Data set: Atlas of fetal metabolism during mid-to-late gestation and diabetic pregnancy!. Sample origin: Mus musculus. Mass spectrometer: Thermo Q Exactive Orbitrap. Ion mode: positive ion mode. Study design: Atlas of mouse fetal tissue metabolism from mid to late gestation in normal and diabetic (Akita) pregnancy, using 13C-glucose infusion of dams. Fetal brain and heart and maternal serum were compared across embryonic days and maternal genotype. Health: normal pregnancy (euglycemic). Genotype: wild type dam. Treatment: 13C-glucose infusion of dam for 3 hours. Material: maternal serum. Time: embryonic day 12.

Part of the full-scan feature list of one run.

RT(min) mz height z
22.99 223.180 1.9e4 -
22.99 156.138 1.7e4 -
22.99 165.102 1.4e4 -
22.99 146.117 1.4e4 -
22.99 208.169 1.2e4 -
22.99 91.054 1.2e4 -
22.99 212.053 1.2e4 -
22.99 194.154 1.2e4 -
22.99 170.154 1.2e4 -
22.99 212.111 9.8e3 -
22.99 221.016 8.4e3 -
23.05 249.195 1.7e5 1
23.05 236.073 6.1e4 -
23.05 212.127 5.4e4 -
23.05 151.086 3.8e4 -
23.05 181.133 2.9e4 -
23.05 180.102 2.9e4 -
23.05 396.915 2.3e4 -
23.05 154.122 1.6e4 -
23.05 162.091 1.6e4 -
23.05 284.294 1.6e4 -
23.05 616.175 1.5e4 -
23.05 226.122 1.5e4 -
23.05 212.137 1.4e4 -
23.05 299.305 1.4e4 -
23.05 264.206 1.3e4 -
23.05 230.117 1.3e4 -
23.05 168.138 1.1e4 -
23.05 179.117 1.1e4 -
23.05 166.122 8.6e3 -
23.05 171.120 8.0e3 -
23.10 220.133 1.0e5 -
23.10 169.133 8.0e4 -
23.10 236.200 2.2e4 -
23.10 391.959 2.2e4 -
23.10 433.356 1.8e4 -
23.10 245.201 1.6e4 -
23.10 122.096 1.1e4 -
23.10 171.088 9.0e3 -
23.16 202.122 8.7e4 -
23.16 195.185 2.7e4 -
23.16 181.170 2.6e4 -
23.16 400.886 2.4e4 -
23.16 226.159 2.1e4 -
23.16 139.123 1.4e4 -
23.16 150.091 1.0e4 -
23.16 250.191 8.2e3 -
23.16 221.074 7.5e3 -
23.16 308.090 6.7e3 -
23.22 246.242 2.7e5 1
23.22 218.211 7.3e4 -
23.22 158.096 3.0e4 -
23.22 147.076 1.1e4 -
23.22 195.113 1.1e4 -
23.22 219.149 1.1e4 -
23.22 175.119 8.0e3 -
23.28 122.060 9.9e4 -
23.28 144.081 2.2e4 -
23.28 184.169 1.7e4 -
23.28 614.570 9.8e3 -
23.28 130.065 5.5e3 -
23.28 137.071 5.0e3 -
23.34 138.066 2.4e4 -
23.34 212.117 7.4e3 -
23.34 208.934 4.7e3 -
23.34 208.154 3.8e3 -
23.40 313.283 6.9e3 -
23.40 147.055 6.2e3 -
23.40 390.963 5.8e3 -
23.46 642.601 6.7e3 -
23.46 240.047 4.1e3 -
23.52 110.060 3.5e3 -
23.58 151.032 5.3e3 -
23.64 270.314 6.8e3 -
23.64 298.346 5.4e3 -
23.64 199.132 4.3e3 -
23.64 159.065 3.9e3 -
23.70 186.952 5.6e3 -
23.70 137.025 3.3e3 -
23.76 242.283 2.1e4 -
23.76 295.972 7.8e3 -
23.76 518.899 3.7e3 -
23.76 500.888 3.7e3 -
23.76 205.143 3.6e3 -
23.82 214.252 1.7e4 -
23.82 213.195 3.7e3 -
23.88 171.106 4.0e3 -
23.94 224.200 3.7e3 -
24.00 207.017 5.1e3 -
24.00 181.997 4.7e3 -
24.00 872.768 4.5e3 -
24.00 526.430 3.6e3 -
24.06 194.997 1.3e4 -
24.06 169.001 4.8e3 -
24.06 468.388 3.6e3 -
24.06 278.247 3.3e3 -
24.12 193.001 3.3e4 -
24.12 178.986 2.2e4 -
24.12 180.981 8.4e3 -
24.12 876.797 7.8e3 -
24.12 452.393 3.7e3 -
24.12 196.133 3.4e3 -
24.18 874.783 8.6e3 1
24.18 200.968 8.1e3 -
24.18 210.028 4.5e3 -
24.18 495.933 4.1e3 -
24.18 285.180 3.8e3 -
24.18 125.096 3.7e3 -
24.24 212.073 8.8e3 -
24.24 212.115 7.8e3 -
24.24 244.262 4.6e3 -
24.24 241.216 4.3e3 -
24.24 361.211 3.6e3 -
24.24 331.172 3.5e3 -
24.30 196.012 5.7e3 -
24.30 214.983 5.2e3 -
24.36 877.801 4.7e3 -
24.42 298.273 4.8e3 -
24.42 371.314 3.7e3 -
24.42 217.081 3.6e3 -
24.42 164.107 3.4e3 -
24.48 212.010 1.1e4 -
24.48 91.055 4.3e3 -
24.54 137.096 4.2e3 -
24.54 159.065 4.1e3 -
24.54 234.090 4.1e3 -
24.60 237.185 3.8e3 -
24.66 324.143 3.9e3 -
24.66 170.081 3.5e3 -
24.66 224.091 3.5e3 -
24.78 238.199 3.4e3 -
24.85 258.278 6.1e3 -
24.85 194.154 5.5e3 -
24.85 111.081 4.5e3 -
24.90 199.132 4.0e3 -
24.96 215.157 4.5e3 -
24.96 245.210 4.2e3 -
24.96 188.164 4.2e3 -
24.96 111.117 4.2e3 -
24.96 167.081 4.1e3 -
24.96 110.060 4.1e3 -
25.03 152.070 4.1e3 -
25.03 148.096 4.0e3 -
25.08 300.927 5.5e3 -
25.15 208.154 4.5e3 -
25.15 366.209 4.5e3 -
25.15 195.137 4.1e3 -
25.15 137.025 4.0e3 -
25.20 212.127 2.8e4 -
25.20 171.171 8.6e3 -
25.20 409.243 8.1e3 -
25.20 265.165 4.2e3 -
25.26 241.144 3.9e3 -
25.33 230.247 6.9e4 1
25.33 304.299 1.5e4 -
25.33 209.060 5.3e3 -
25.33 231.158 4.7e3 -
25.33 258.205 4.2e3 -
25.33 242.174 4.2e3 -
25.33 204.086 3.9e3 -
25.38 212.052 1.1e4 -
25.38 327.077 5.3e3 -
25.38 141.127 5.1e3 -
25.44 424.361 5.3e3 -
25.44 341.217 4.9e3 -
25.44 247.226 4.8e3 -
25.44 257.221 4.5e3 -
25.44 226.122 4.2e3 -
25.44 224.128 3.6e3 -
25.50 241.179 4.5e3 -
25.50 179.117 4.4e3 -
25.50 200.172 4.3e3 -
25.50 408.367 4.1e3 -
25.56 193.143 5.5e3 -
25.56 129.091 4.8e3 -
25.56 243.195 4.7e3 -
25.56 141.065 4.5e3 -
25.56 264.252 4.3e3 -
25.62 138.091 4.8e3 -
25.62 468.388 4.6e3 -
25.62 309.180 3.8e3 -
25.68 212.010 1.7e4 -
25.68 171.088 1.1e4 -
25.68 171.106 5.6e3 -
25.68 309.325 4.5e3 -
25.68 239.236 4.5e3 -
25.68 89.071 4.4e3 -
25.68 241.216 4.4e3 -
25.74 202.216 2.9e4 -
25.74 212.105 2.0e4 -
25.80 212.175 2.9e4 -
25.80 228.268 8.2e3 -
25.80 170.154 4.6e3 -
25.80 226.159 4.5e3 -
25.80 242.283 4.3e3 -
25.80 380.335 4.0e3 -
25.86 196.117 4.8e3 -
25.86 194.154 4.6e3 -
25.86 229.126 4.2e3 -
25.86 371.314 4.0e3 -
